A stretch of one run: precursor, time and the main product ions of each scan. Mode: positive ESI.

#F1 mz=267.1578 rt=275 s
95.086   20%
97.099   25%
121.098   16%
184.112   15%
230.197   11%
231.149   13%
267.155   100%

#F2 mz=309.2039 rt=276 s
162.064   58%
175.131   47%
179.082   61%
185.132   29%
189.119   28%
235.075   34%
235.165   50%
245.185   43%
246.044   45%
247.130   44%
267.135   23%
275.197   34%
291.161   42%
291.203   94%
292.204   100%
293.213   71%
294.235   30%
307.137   34%
307.168   54%
307.190   85%

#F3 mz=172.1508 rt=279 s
100.073   27%
101.079   25%
114.093   93%
128.104   100%
129.111   28%
142.124   45%
143.123   26%
152.142   5%
154.131   24%
156.140   45%
157.136   20%
161.124   22%
168.135   31%
170.154   21%
170.191   7%

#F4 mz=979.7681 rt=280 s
240.232   100%
241.235   17%
343.295   42%
344.300   9%
685.583   28%
686.587   14%

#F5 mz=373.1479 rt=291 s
123.082   22%
136.922   22%
149.065   37%
169.134   33%
172.940   36%
190.957   27%
227.119   20%
231.135   29%
242.191   19%
243.186   21%
246.229   18%
268.262   24%
273.169   21%
291.094   23%
325.284   26%
327.115   100%
332.148   20%
345.134   18%
350.131   68%
351.133   23%
352.128   21%
368.133   22%

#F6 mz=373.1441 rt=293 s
133.104   27%
136.918   20%
137.056   15%
155.106   18%
171.101   15%
172.942   21%
175.096   14%
209.129   19%
259.168   17%
265.183   21%
280.254   15%
297.248   17%
327.114   100%
328.122   21%
328.152   14%
328.867   18%
333.125   15%
335.272   14%
345.123   21%
368.142   18%
369.163   18%
371.191   18%

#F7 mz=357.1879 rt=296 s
83.051   6%
108.055   6%
111.116   7%
154.934   5%
159.073   8%
167.100   4%
189.119   5%
197.182   4%
198.117   4%
201.138   6%
231.080   6%
254.246   57%
255.253   14%
297.242   7%
300.181   4%
312.217   4%
339.211   6%
341.239   12%
351.148   4%
352.168   4%
355.245   8%
357.189   100%

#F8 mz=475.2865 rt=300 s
145.058   10%
149.015   12%
149.056   10%
161.135   8%
178.998   11%
183.102   9%
184.142   8%
191.146   15%
244.118   9%
258.158   7%
275.095   10%
299.205   8%
345.186   7%
351.144   8%
355.096   14%
387.166   8%
404.216   8%
437.327   11%
442.290   7%
468.916   10%
473.188   11%
475.282   100%

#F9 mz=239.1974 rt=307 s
105.034   15%
127.114   19%
164.079   12%
221.152   14%
239.198   100%

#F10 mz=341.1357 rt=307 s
85.099   11%
105.035   10%
107.073   13%
114.138   13%
123.074   11%
135.109   11%
142.934   8%
163.076   43%
201.148   9%
226.116   11%
229.187   9%
239.167   9%
240.231   80%
261.218   8%
261.242   21%
278.137   8%
279.232   11%
281.152   8%
300.175   7%
323.258   8%
339.285   9%
341.139   100%

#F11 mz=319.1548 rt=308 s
85.097   11%
95.088   8%
99.109   6%
125.140   7%
137.088   8%
151.038   6%
165.059   15%
181.068   4%
183.066   4%
193.095   5%
195.210   6%
203.146   6%
207.100   20%
239.066   5%
239.200   100%
240.200   31%
241.214   6%
277.184   5%
280.234   4%

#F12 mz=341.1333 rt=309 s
105.038   14%
109.103   9%
128.118   11%
155.177   8%
163.075   52%
165.118   10%
168.112   8%
185.020   9%
189.115   7%
193.091   18%
207.139   13%
225.141   10%
240.231   73%
243.170   10%
259.206   8%
261.251   8%
263.188   9%
277.211   8%
297.236   10%
300.175   11%
322.281   12%
341.135   100%

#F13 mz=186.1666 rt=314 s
97.061   12%
100.078   14%
114.088   17%
128.108   100%
142.125   44%
143.126   13%
145.066   14%
156.136   19%
157.138   10%
169.120   12%
170.151   7%
182.156   11%
186.169   15%

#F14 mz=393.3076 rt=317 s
107.081   21%
111.078   22%
123.043   24%
125.092   29%
151.040   38%
167.031   32%
180.107   27%
195.122   22%
207.143   22%
227.166   26%
227.199   22%
235.134   35%
260.213   24%
268.264   18%
275.201   32%
281.132   26%
284.154   22%
290.233   15%
297.216   15%
375.253   15%
377.281   27%
393.312   100%

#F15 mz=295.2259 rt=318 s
81.074   27%
95.089   29%
97.105   28%
99.042   19%
109.067   28%
123.118   17%
139.101   21%
163.110   19%
166.888   22%
167.144   22%
173.136   25%
187.151   22%
189.121   33%
193.123   29%
199.175   22%
237.220   33%
255.083   19%
259.201   22%
277.188   20%
277.213   100%
279.227   32%
295.230   61%

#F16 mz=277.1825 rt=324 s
81.067   26%
85.098   26%
94.070   34%
95.081   55%
107.088   17%
109.102   35%
138.145   26%
155.080   24%
163.108   36%
165.063   19%
181.065   16%
193.203   19%
207.098   16%
211.090   15%
221.127   25%
225.114   26%
235.137   35%
253.145   17%
261.246   39%
275.169   20%
275.259   20%
277.178   100%

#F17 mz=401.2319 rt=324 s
105.069   26%
107.067   100%
151.095   34%
171.133   23%
210.156   24%
230.786   17%
257.042   21%
261.110   22%
261.140   15%
261.242   48%
262.233   16%
263.251   22%
277.185   17%
305.264   18%
306.276   20%
309.220   18%
319.292   24%
341.199   63%
343.225   21%
351.145   19%
355.249   20%
372.074   19%

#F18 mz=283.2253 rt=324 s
95.084   4%
103.074   12%
111.079   15%
113.060   8%
171.135   6%
191.178   16%
229.188   7%
243.242   4%
247.196   10%
261.263   3%
265.141   10%
265.203   17%
265.269   7%
267.160   11%
283.223   100%

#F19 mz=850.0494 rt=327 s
234.967   4%
238.955   3%
247.942   4%
265.128   3%
299.932   4%
319.933   7%
320.918   3%
451.930   4%
534.990   4%
536.986   3%
543.958   3%
563.966   10%
675.985   11%
808.002   100%
809.007   17%
850.051   38%

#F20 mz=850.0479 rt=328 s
245.933   3%
297.931   5%
327.248   6%
328.266   3%
371.276   5%
372.282   4%
411.938   4%
451.947   3%
452.949   4%
543.964   3%
563.967   9%
564.006   3%
583.977   4%
655.978   4%
675.977   10%
807.999   100%
809.004   16%
850.047   38%

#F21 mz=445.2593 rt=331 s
97.069   4%
127.071   4%
133.084   4%
151.094   4%
152.094   3%
195.120   7%
210.141   5%
225.144   4%
226.025   5%
243.127   3%
305.266   100%
306.269   20%
329.182   3%
349.293   12%
350.301   4%
369.163   3%
445.256   7%

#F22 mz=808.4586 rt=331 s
121.099   4%
167.067   6%
250.165   5%
317.205   5%
327.250   100%
328.251   28%
379.131   5%
403.948   4%
407.208   65%
408.206   21%
409.202   10%
423.168   11%
424.173   10%
425.246   6%
429.189   27%
468.270   6%
481.319   4%
670.437   4%
727.428   9%
728.429   4%
733.448   5%
805.438   6%

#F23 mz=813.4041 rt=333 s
327.249   44%
328.257   7%
329.258   3%
429.188   100%
430.190   15%
431.188   9%
733.449   26%
734.449   10%
735.461   4%

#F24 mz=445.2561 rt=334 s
89.063   6%
123.083   5%
125.094   3%
151.096   8%
152.102   5%
163.147   4%
173.141   4%
178.183   5%
195.124   12%
243.231   7%
257.053   3%
257.129   5%
270.179   4%
305.269   100%
306.273   23%
307.267   5%
349.298   8%
361.170   4%
373.266   4%
374.165   5%
385.225   10%
409.313   5%

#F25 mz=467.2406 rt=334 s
99.046   4%
327.249   100%
328.255   22%
407.207   42%
408.216   9%
423.161   8%
424.184   4%

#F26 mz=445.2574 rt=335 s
104.062   4%
167.100   3%
175.120   4%
195.123   11%
277.179   3%
305.267   100%
306.274   20%
331.039   3%
349.288   12%
430.232   4%

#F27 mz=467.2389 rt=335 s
103.074   4%
142.939   4%
227.200   4%
248.159   4%
296.012   4%
305.270   3%
308.690   3%
310.244   4%
327.249   100%
328.252   14%
329.249   4%
361.214   4%
385.273   4%
385.312   4%
387.240   5%
407.208   74%
408.208   12%
423.165   5%
424.171   5%
429.185   7%
438.306   4%
453.337   5%

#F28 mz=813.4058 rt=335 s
327.251   41%
328.253   9%
329.256   3%
407.211   4%
429.190   100%
430.194   23%
431.194   6%
733.450   20%
734.450   9%

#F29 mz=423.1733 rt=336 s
109.102   12%
135.083   13%
151.104   11%
179.079   12%
225.119   12%
247.153   21%
283.168   12%
291.242   13%
297.156   11%
300.196   15%
317.213   11%
327.253   76%
335.219   11%
341.209   13%
343.227   50%
354.925   11%
359.221   14%
361.221   28%
362.217   10%
363.213   10%
407.224   23%
423.178   100%

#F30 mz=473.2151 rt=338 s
95.089   1%
99.084   1%
125.100   2%
133.079   2%
142.944   1%
163.152   1%
177.111   2%
195.059   2%
199.201   2%
239.147   10%
240.157   2%
283.151   2%
353.263   2%
369.261   2%
393.247   2%
393.316   10%
394.321   4%
394.347   4%
423.174   1%
428.175   2%
455.345   2%
473.214   100%

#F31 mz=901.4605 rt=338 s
371.276   100%
372.279   22%
373.283   4%
451.231   4%
452.238   3%
473.215   24%
474.214   4%
821.503   15%
822.509   5%

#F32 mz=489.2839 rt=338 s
133.085   6%
195.120   11%
349.294   100%
350.295   23%
393.324   5%
410.345   7%
429.255   5%
467.162   3%

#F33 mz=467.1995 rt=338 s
99.051   5%
178.118   6%
190.136   5%
209.120   6%
211.137   5%
229.145   10%
233.065   5%
273.172   14%
293.200   6%
313.216   5%
323.260   6%
335.213   7%
343.212   7%
360.218   5%
361.232   6%
386.267   6%
387.247   43%
388.253   19%
389.262   6%
405.257   12%
413.267   5%
467.198   100%

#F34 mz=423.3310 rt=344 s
85.101   33%
89.058   22%
133.084   43%
177.110   46%
185.187   20%
199.167   14%
211.136   10%
229.208   12%
239.149   21%
239.191   10%
240.161   12%
253.190   15%
273.244   35%
275.252   13%
279.216   10%
283.176   73%
320.299   11%
349.181   10%
379.307   13%
404.280   19%
421.727   12%
423.336   100%

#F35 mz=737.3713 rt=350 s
221.134   1%
239.089   1%
243.228   2%
266.174   1%
339.201   1%
353.151   1%
353.216   1%
381.166   1%
399.164   2%
399.350   1%
617.422   10%
618.428   4%
635.440   2%
636.436   3%
637.435   5%
638.430   1%
657.479   16%
658.474   6%
659.482   3%
735.439   1%
735.478   2%
737.371   100%

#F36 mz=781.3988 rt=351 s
89.058   5%
133.088   6%
175.108   5%
177.108   3%
265.168   3%
317.932   4%
320.242   3%
353.196   3%
399.358   3%
405.234   3%
443.203   9%
547.333   3%
561.973   3%
661.452   9%
679.470   3%
680.454   8%
681.464   6%
693.984   3%
701.510   14%
702.511   5%
746.468   3%
781.397   100%

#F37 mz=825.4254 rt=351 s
111.077   4%
133.083   6%
181.116   6%
195.097   4%
294.170   3%
296.289   6%
309.193   4%
399.358   5%
609.374   4%
705.450   3%
706.476   7%
720.362   3%
723.546   4%
724.496   7%
725.468   4%
725.506   7%
726.486   3%
745.525   12%
746.528   6%
809.535   4%
823.527   8%
825.430   100%

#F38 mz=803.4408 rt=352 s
97.063   12%
101.057   20%
125.066   14%
173.091   15%
190.092   17%
235.170   12%
265.160   15%
281.059   10%
331.155   13%
393.215   10%
416.268   10%
437.260   12%
451.270   11%
477.267   11%
511.373   11%
563.416   15%
615.358   11%
723.482   100%
724.485   50%
725.487   11%
726.474   15%
787.462   10%

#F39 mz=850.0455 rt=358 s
299.926   4%
319.926   5%
320.922   4%
328.964   3%
391.938   3%
431.947   4%
451.955   4%
523.963   3%
543.962   5%
563.962   5%
583.969   3%
655.966   3%
675.989   13%
808.000   100%
809.004   19%
810.006   6%
850.045   39%

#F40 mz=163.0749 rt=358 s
105.033   58%
163.075   100%

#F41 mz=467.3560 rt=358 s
89.057   7%
119.086   7%
131.068   7%
133.085   17%
177.109   25%
178.122   16%
185.188   11%
221.134   13%
225.167   8%
229.216   11%
239.148   9%
259.168   7%
309.204   9%
315.215   7%
317.260   10%
327.199   32%
361.257   8%
385.296   100%
386.300   27%
386.348   8%
425.336   9%
467.363   53%

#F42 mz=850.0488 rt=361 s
227.927   8%
431.949   4%
563.974   6%
583.976   5%
655.975   6%
675.988   11%
676.977   4%
808.004   100%
809.009   16%
850.047   53%

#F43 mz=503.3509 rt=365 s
81.073   17%
107.080   9%
115.072   11%
171.117   14%
178.132   13%
201.113   10%
201.186   12%
209.156   11%
221.114   9%
233.185   15%
243.153   14%
264.241   10%
293.178   12%
298.052   9%
309.129   9%
342.306   10%
407.341   16%
424.358   12%
430.294   12%
485.276   9%
501.302   15%
503.352   100%

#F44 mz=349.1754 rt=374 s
89.060   12%
137.126   7%
151.073   12%
177.117   10%
179.147   6%
195.117   9%
197.116   8%
205.121   22%
243.207   6%
247.126   7%
249.143   8%
270.019   9%
289.140   12%
291.196   6%
306.203   10%
307.214   9%
323.218   14%
349.179   100%

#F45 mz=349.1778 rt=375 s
110.102   17%
124.122   13%
134.106   16%
173.131   7%
173.209   7%
207.141   11%
225.214   22%
307.211   29%
325.167   21%
326.210   18%
333.222   10%
333.269   4%
335.805   5%
349.178   100%

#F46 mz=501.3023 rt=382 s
97.061   1%
133.097   1%
154.049   1%
169.087   1%
189.111   1%
189.166   1%
205.156   1%
296.243   1%
301.218   1%
319.135   14%
319.277   1%
320.140   2%
321.134   1%
383.223   1%
421.316   1%
423.326   2%
424.325   1%
443.303   3%
444.295   1%
445.305   1%
483.359   1%
501.304   100%

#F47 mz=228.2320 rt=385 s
95.089   18%
127.078   11%
164.153   12%
181.121   19%
186.967   12%
187.110   12%
228.234   100%

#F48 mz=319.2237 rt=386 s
95.085   13%
119.079   10%
182.123   15%
189.159   11%
261.180   11%
263.140   21%
303.312   11%
319.220   100%

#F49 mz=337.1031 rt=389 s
113.132   6%
127.144   6%
137.095   7%
164.080   6%
177.131   5%
247.225   6%
259.237   4%
277.223   5%
313.759   4%
335.144   5%
335.220   5%
335.255   9%
337.108   100%

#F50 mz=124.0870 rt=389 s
123.082   27%
123.114   18%
124.048   16%
124.085   100%

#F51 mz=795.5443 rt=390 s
126.104   5%
147.080   5%
207.098   5%
221.158   8%
221.185   7%
257.162   7%
261.186   5%
274.267   7%
281.137   5%
308.164   5%
322.204   5%
323.258   5%
345.244   6%
391.232   5%
427.219   5%
429.022   6%
549.343   4%
658.405   5%
753.456   5%
777.459   4%
793.502   9%
795.546   100%

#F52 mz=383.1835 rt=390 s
107.068   63%
111.084   15%
141.150   10%
143.106   18%
185.028   16%
187.024   25%
228.209   16%
239.165   11%
245.136   13%
253.176   9%
275.221   12%
283.130   9%
291.111   10%
295.261   9%
303.266   11%
325.171   10%
356.193   29%
359.226   15%
365.302   11%
381.114   9%
381.301   10%
383.184   100%

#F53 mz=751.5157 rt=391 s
175.113   2%
223.134   3%
227.129   4%
266.882   2%
316.093   2%
363.252   2%
365.200   2%
400.234   2%
409.219   4%
455.222   2%
457.279   2%
469.283   2%
503.133   2%
507.265   2%
589.339   2%
590.360   2%
711.937   3%
748.437   3%
748.491   3%
749.444   9%
749.492   3%
751.518   100%

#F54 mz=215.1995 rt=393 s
97.100   2%
103.073   11%
109.104   6%
117.087   6%
155.944   6%
159.130   7%
197.182   4%
215.198   100%

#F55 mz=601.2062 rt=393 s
87.047   4%
89.063   4%
105.032   5%
133.083   5%
177.118   3%
227.121   3%
233.079   10%
234.083   9%
254.147   6%
293.207   4%
303.240   5%
314.167   5%
332.235   5%
371.174   4%
381.093   16%
382.093   4%
416.258   4%
476.234   4%
479.169   18%
515.344   4%
599.470   6%
601.201   100%

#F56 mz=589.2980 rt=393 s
89.059   3%
133.087   7%
153.089   3%
180.128   3%
195.053   3%
199.095   3%
201.168   4%
251.126   3%
283.162   3%
285.241   3%
293.093   3%
315.287   3%
327.203   5%
403.269   3%
428.211   4%
469.341   3%
485.343   4%
509.400   9%
511.416   3%
573.399   4%
587.390   7%
589.302   100%

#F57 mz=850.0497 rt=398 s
228.913   7%
245.931   5%
291.943   5%
297.930   5%
299.927   7%
333.219   5%
344.310   9%
357.936   5%
449.253   6%
452.928   5%
471.238   13%
512.014   5%
537.306   5%
563.962   11%
655.970   5%
675.978   12%
751.498   5%
808.000   100%
808.997   9%
810.005   9%
847.523   5%
850.060   54%

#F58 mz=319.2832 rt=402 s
101.061   18%
111.114   15%
121.108   25%
125.131   13%
133.084   22%
137.122   17%
151.094   100%
152.099   22%
207.214   9%
209.218   12%
218.199   13%
242.168   20%
243.230   11%
263.197   11%
301.267   13%
319.280   75%

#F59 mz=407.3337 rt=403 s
89.056   67%
95.085   45%
113.094   54%
133.085   86%
157.098   24%
221.135   16%
239.145   27%
239.228   49%
240.150   27%
240.241   31%
267.153   39%
325.261   44%
365.191   44%
372.294   9%
386.253   26%
388.312   23%
405.259   22%
405.295   100%

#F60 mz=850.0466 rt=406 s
169.102   4%
170.168   4%
248.917   5%
289.177   6%
290.186   4%
299.926   6%
319.934   5%
320.920   8%
347.310   4%
348.986   4%
359.955   4%
369.300   4%
451.955   7%
543.936   5%
543.963   4%
563.970   6%
594.043   4%
675.988   6%
808.003   100%
808.997   14%
847.511   4%
850.054   35%

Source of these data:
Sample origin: Homo sapiens
MS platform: maXis
Preparation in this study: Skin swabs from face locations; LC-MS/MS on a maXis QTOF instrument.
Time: day 1, 0 hours after first use
Treatment: Colgate facial cleanser
Material: facial skin swab
Dataset: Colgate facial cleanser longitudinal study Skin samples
